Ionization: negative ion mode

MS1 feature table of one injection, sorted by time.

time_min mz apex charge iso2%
16.58 927.233 7.1e0 - -
16.60 132.924 1.5e1 - -
16.60 125.928 8.4e0 - -
16.60 125.901 6.1e0 - -
16.61 182.987 2.8e1 - -
16.61 400.692 1.0e1 - -
16.63 283.785 1.5e1 - -
16.63 134.895 1.2e1 - -
16.63 180.986 4.1e0 - -
16.66 385.703 1.3e1 - -
16.68 202.859 1.2e1 - -
16.70 384.707 2.2e1 - -
16.70 159.889 1.1e1 - -
16.70 100.969 5.1e0 - -
16.72 216.854 1.4e1 - -
16.72 158.890 1.0e1 - -
16.72 245.819 8.1e0 - -
16.72 299.262 5.1e0 - -
16.73 169.878 1.5e1 - -
16.73 143.898 6.1e0 - -
16.75 284.787 9.1e0 - -
16.77 202.855 1.5e1 - -
16.77 167.880 1.2e1 - -
16.77 176.845 1.1e1 - -
16.77 180.841 8.6e0 - -
16.78 219.985 1.4e1 - -
16.78 299.774 1.3e1 - -
16.78 160.896 1.3e1 - -
16.78 169.989 1.2e1 - -
16.78 638.153 1.0e1 - -
16.78 146.902 6.1e0 - -
16.78 123.901 6.1e0 - -
16.78 692.547 4.1e0 - -
16.80 293.180 2.7e1 - -
16.80 399.704 1.5e1 - -
16.80 378.695 1.1e1 - -
16.80 156.892 1.0e1 - -
16.80 300.781 6.1e0 - -
16.80 240.815 6.1e0 - -
16.80 669.461 4.1e0 - -
16.82 160.888 1.4e1 - -
16.83 185.859 5.1e0 - -
16.83 263.778 3.8e0 - -
16.85 102.937 1.4e1 - -
16.85 638.168 5.1e0 - -
16.87 691.511 9.1e0 - -
16.89 325.188 2.5e1 - -
16.89 102.933 1.0e1 - -
16.89 115.827 4.1e0 - -
16.90 140.902 8.1e0 - -
16.94 925.225 2.7e1 - -
16.97 169.985 9.4e0 - -
16.97 593.159 7.1e0 - -
16.99 202.858 1.1e1 - -
17.00 243.823 6.8e0 - -
17.02 485.285 2.4e1 - -
17.02 142.887 2.1e1 - -
17.02 439.388 9.7e0 - -
17.02 134.893 8.1e0 - -
17.04 178.841 2.3e1 - -
17.04 118.927 1.0e1 - -
17.06 283.785 1.4e1 - -
17.06 245.822 9.1e0 - -
17.06 425.098 9.1e0 - -
17.06 156.897 9.1e0 - -
17.06 267.783 5.6e0 - -
17.07 184.862 2.1e1 - -
17.07 167.875 1.1e1 - -
17.07 185.867 6.7e0 - -
17.09 144.924 1.1e1 - -
17.11 715.173 1.1e1 - -
17.11 132.925 9.1e0 - -
17.12 691.531 1.4e1 - -
17.14 176.844 1.3e1 - -
17.14 326.194 4.1e0 - -
17.18 234.816 1.7e1 - -
17.18 146.882 8.0e0 - -
17.18 501.148 6.1e0 - -
17.19 144.883 2.1e1 - -
17.19 182.868 6.7e0 - -
17.21 485.292 2.4e1 - -
17.21 169.987 1.5e1 - -
17.21 161.894 1.0e1 - -
17.21 156.888 7.4e0 - -
17.23 184.862 2.4e1 - -
17.23 132.921 9.0e0 - -
17.24 299.784 1.4e1 - -
17.24 136.890 6.1e0 - -
17.26 325.186 2.4e1 - -
17.26 709.574 1.0e1 - -
17.26 278.774 9.1e0 - -
17.26 268.990 5.1e0 - -
17.28 162.896 1.8e1 - -
17.28 284.783 9.1e0 - -
17.28 176.840 7.1e0 - -
17.31 197.857 1.1e1 - -
17.31 262.784 1.0e1 - -
17.31 123.901 9.1e0 - -
17.31 183.852 4.1e0 - -
17.33 714.186 1.5e1 - -
17.33 125.932 1.1e1 - -
17.33 102.935 8.1e0 - -
17.33 368.978 7.7e0 - -
17.33 790.199 5.1e0 - -
17.33 140.903 5.1e0 - -
17.33 161.909 4.7e0 - -
17.35 202.856 1.1e1 - -
17.35 116.825 5.1e0 - -
17.38 692.547 1.0e1 - -
17.38 645.563 4.1e0 - -
17.40 114.934 9.1e0 - -
17.43 101.932 2.0e1 - -
17.43 161.889 1.2e1 - -
17.43 278.772 6.1e0 - -
17.45 681.509 1.3e1 - -
17.45 715.202 1.1e1 - -
17.45 318.979 4.6e0 - -
17.46 178.844 2.3e1 - -
17.46 665.150 5.1e0 - -
17.46 137.897 4.1e0 - -
17.48 156.894 1.3e1 - -
17.48 637.136 1.2e1 - -
17.48 191.863 4.9e0 - -
17.50 791.202 7.1e0 - -
17.50 281.782 5.1e0 - -
17.52 278.985 1.0e1 - -
17.53 144.887 1.7e1 - -
17.53 667.516 1.6e1 - -
17.53 353.198 9.1e0 - -
17.53 741.180 5.1e0 - -
17.55 383.708 1.9e1 - -
17.55 113.984 7.1e0 - -
17.55 593.162 7.1e0 - -
17.57 189.865 6.1e0 - -
17.58 447.091 5.1e0 - -
17.58 150.922 5.1e0 - -
17.60 325.188 1.7e1 - -
17.60 441.246 1.5e1 - -
17.60 723.565 7.3e0 - -
17.62 176.840 1.3e1 - -
17.63 169.877 2.5e1 - -
17.63 339.202 1.0e1 - -
17.65 278.989 1.2e1 - -
17.65 302.796 1.0e1 - -
17.65 118.928 1.0e1 - -
17.67 144.923 2.6e1 - -
17.67 167.878 1.8e1 - -
17.67 691.532 1.6e1 - -
17.67 146.965 7.1e0 - -
17.70 293.822 2.3e1 - -
17.70 656.885 2.3e1 - -
17.70 605.893 1.6e1 - -
17.72 620.825 1.2e1 - -
17.72 295.817 9.1e0 - -
17.74 944.823 1.5e1 - -
17.74 130.933 7.9e0 - -
17.75 925.229 2.3e1 - -
17.75 180.974 2.0e1 - -
17.75 129.975 1.5e1 - -
17.75 164.896 5.1e0 - -
17.87 297.828 1.9e1 - -
17.89 736.602 1.7e1 - -
17.91 486.686 2.1e1 - -
17.92 657.654 2.6e1 - -
17.92 671.600 2.4e1 - -
17.94 697.581 2.5e1 - -
17.94 202.911 2.3e1 - -
17.94 387.795 2.0e1 - -
17.94 136.910 1.8e1 - -
17.96 396.779 2.5e1 - -
17.96 335.788 2.1e1 - -
17.96 724.583 2.1e1 - -
17.97 350.858 2.3e1 - -
17.99 215.864 1.5e1 - -
18.01 660.673 2.6e1 - -
18.01 180.898 2.3e1 - -
18.01 652.644 2.3e1 - -
18.01 519.673 1.9e1 - -
18.01 917.392 1.6e1 - -
18.03 618.640 2.2e1 - -
18.03 426.738 2.1e1 - -
18.03 529.703 2.0e1 - -
18.03 318.744 1.7e1 - -
18.04 274.863 1.7e1 - -
18.04 493.682 1.5e1 - -
18.06 421.744 2.9e1 - -
18.06 145.896 2.4e1 - -
18.06 215.827 2.1e1 - -
18.06 148.899 2.0e1 - -
18.06 188.887 2.0e1 - -
18.06 596.563 1.8e1 - -
18.06 184.889 1.7e1 - -
18.08 751.510 2.1e1 - -
18.08 350.863 1.0e1 - -
18.09 711.506 2.6e1 - -
18.09 539.684 2.5e1 - -
18.09 408.709 2.4e1 - -
18.09 357.715 2.3e1 - -
18.09 407.711 2.1e1 - -
18.11 566.621 2.8e1 - -
18.11 214.830 2.1e1 - -
18.11 476.660 2.0e1 - -
18.11 550.618 1.7e1 - -
18.11 526.663 1.5e1 - -
18.13 449.686 2.8e1 - -
18.13 143.898 2.6e1 - -
18.13 624.590 1.7e1 - -
18.13 552.588 1.6e1 - -
18.13 186.883 1.5e1 - -
18.14 592.575 1.9e1 - -
18.14 330.768 1.7e1 - -
18.16 187.887 1.5e1 - -
18.18 524.621 2.1e1 - -
18.18 453.684 2.0e1 - -
18.18 244.854 1.2e1 - -
18.18 453.795 1.1e1 - -
18.20 299.788 2.8e1 - -
18.20 362.724 2.8e1 - -
18.20 247.814 2.1e1 - -
18.20 184.889 1.7e1 - -
18.20 504.601 1.3e1 - -
18.21 518.613 2.0e1 - -
18.21 148.903 1.6e1 - -
18.21 428.650 1.0e1 - -
18.23 517.615 2.9e1 - -
18.23 516.602 1.3e1 - -
18.23 256.823 8.1e0 - -
18.25 142.899 2.3e1 - -
18.25 753.489 1.5e1 - -
18.25 320.756 1.4e1 - -
18.25 389.705 9.1e0 - -
18.26 353.726 1.1e1 - -
18.28 298.789 2.2e1 - -
18.28 309.786 1.9e1 - -
18.28 435.670 1.8e1 - -
18.28 251.805 1.1e1 - -
18.28 393.726 1.1e1 - -
18.30 571.665 6.1e0 - -
18.31 220.826 1.2e1 - -
18.33 301.791 2.5e1 - -
18.35 392.826 2.1e1 - -
18.35 402.721 1.2e1 - -
18.37 359.715 2.7e1 - -
18.37 217.824 2.2e1 - -
18.37 116.928 7.1e0 - -
18.38 190.888 1.7e1 - -
18.38 166.887 1.0e1 - -
18.40 390.829 1.4e1 - -
18.43 218.829 1.8e1 - -
18.43 620.615 8.1e0 - -
18.45 445.689 1.9e1 - -
18.45 260.823 1.7e1 - -
18.45 296.787 1.5e1 - -
18.45 261.822 1.1e1 - -
18.47 102.951 1.8e1 - -
18.47 332.751 1.1e1 - -
18.47 243.815 8.8e0 - -
18.47 116.932 7.1e0 - -
18.48 362.716 2.0e1 - -
18.48 638.651 6.1e0 - -
18.48 270.860 5.8e0 - -
18.50 186.892 9.1e0 - -
18.50 390.722 8.1e0 - -
18.50 304.879 7.5e0 - -
18.52 247.943 2.2e1 - -
18.52 187.888 1.0e1 - -
18.54 217.859 1.2e1 - -
18.54 387.801 8.1e0 - -
18.55 443.666 7.1e0 - -
18.57 310.781 2.2e1 - -
18.57 122.968 1.5e1 - -
18.57 712.532 1.1e1 - -
18.59 142.894 1.4e1 - -
18.59 145.896 1.3e1 - -
18.60 184.886 1.3e1 - -
18.60 116.928 9.1e0 - -
18.60 368.717 7.1e0 - -
18.60 511.606 5.1e0 - -
18.62 190.889 1.8e1 - -
18.62 431.665 9.1e0 - -
18.62 644.617 7.1e0 - -
18.65 220.831 1.5e1 - -
18.65 240.862 1.3e1 - -
18.69 361.717 2.6e1 - -
18.69 301.780 2.3e1 - -
18.69 362.714 1.4e1 - -
18.69 444.675 1.2e1 - -
18.71 396.839 1.4e1 - -
18.71 406.712 8.6e0 - -
18.71 582.563 6.3e0 - -
18.72 142.899 1.6e1 - -
18.72 309.788 9.2e0 - -
18.74 233.818 1.1e1 - -
18.74 366.720 9.1e0 - -
18.74 439.675 8.1e0 - -
18.76 299.787 2.0e1 - -
18.76 404.723 1.0e1 - -
18.76 188.885 9.1e0 - -
18.76 434.685 7.1e0 - -
18.76 356.719 7.1e0 - -
18.77 310.787 1.8e1 - -
18.77 360.717 1.7e1 - -
18.79 247.939 2.1e1 - -
18.79 260.824 1.0e1 - -
18.82 219.826 8.1e0 - -
18.82 500.618 6.2e0 - -
18.84 307.785 2.8e1 - -
18.84 217.826 1.7e1 - -
18.84 445.673 7.7e0 - -
18.84 679.624 7.1e0 - -
18.88 214.830 1.1e1 - -
18.89 246.859 1.0e1 - -
18.91 298.789 2.0e1 - -
18.91 103.919 9.1e0 - -
18.91 187.894 7.1e0 - -
18.93 457.727 5.1e0 - -
18.94 188.886 1.2e1 - -
18.96 676.581 6.1e0 - -
18.98 310.790 1.4e1 - -
18.98 248.800 5.1e0 - -
18.99 390.825 1.5e1 - -
18.99 359.725 1.4e1 - -
18.99 190.890 1.2e1 - -
18.99 259.822 9.9e0 - -
18.99 366.723 9.5e0 - -
18.99 387.812 6.3e0 - -
18.99 377.694 4.3e0 - -
18.99 542.713 4.1e0 - -
19.01 215.823 8.1e0 - -
19.01 125.875 3.0e0 - -
19.03 303.783 2.6e1 - -
19.03 146.940 8.1e0 - -
19.03 177.865 4.1e0 - -
19.05 287.777 7.1e0 - -
19.05 247.815 6.1e0 - -
19.05 234.871 3.0e0 - -
19.06 216.829 1.2e1 - -
19.06 684.622 6.1e0 - -
19.06 514.612 4.1e0 - -
19.08 270.870 9.1e0 - -
19.08 354.722 7.1e0 - -
19.08 437.679 6.1e0 - -
19.08 611.152 5.1e0 - -
19.10 305.790 2.6e1 - -
19.10 260.820 7.1e0 - -
19.10 238.871 6.1e0 - -
19.10 611.645 6.1e0 - -
19.11 299.787 1.4e1 - -
19.11 508.615 7.0e0 - -
19.11 289.789 4.1e0 - -
19.11 442.668 3.0e0 - -
19.13 244.861 9.1e0 - -
19.13 456.736 4.1e0 - -
19.15 180.856 1.2e1 - -
19.15 323.735 5.1e0 - -
19.16 184.886 7.5e0 - -
19.16 774.521 4.1e0 - -
19.18 188.882 9.1e0 - -
19.18 132.866 5.3e0 - -
19.20 395.828 8.1e0 - -
19.20 262.816 8.1e0 - -
19.20 447.750 6.1e0 - -
19.23 220.828 1.3e1 - -
19.23 393.829 1.2e1 - -
19.23 312.781 1.1e1 - -
19.23 463.742 5.1e0 - -
19.25 303.789 2.3e1 - -
19.25 532.737 6.3e0 - -
19.27 365.727 1.2e1 - -
19.27 523.665 7.1e0 - -
19.27 439.677 6.5e0 - -
19.27 590.578 4.1e0 - -
19.27 295.808 3.0e0 - -
19.28 366.724 9.1e0 - -
19.28 214.826 5.1e0 - -
19.30 242.859 1.1e1 - -
19.30 270.867 8.1e0 - -
19.30 454.770 4.1e0 - -
19.32 511.612 8.1e0 - -
19.33 326.908 5.1e0 - -
19.33 706.611 4.1e0 - -
19.35 186.886 4.1e0 - -
19.37 182.856 4.6e0 - -
19.40 305.788 2.8e1 - -
19.40 189.887 6.1e0 - -
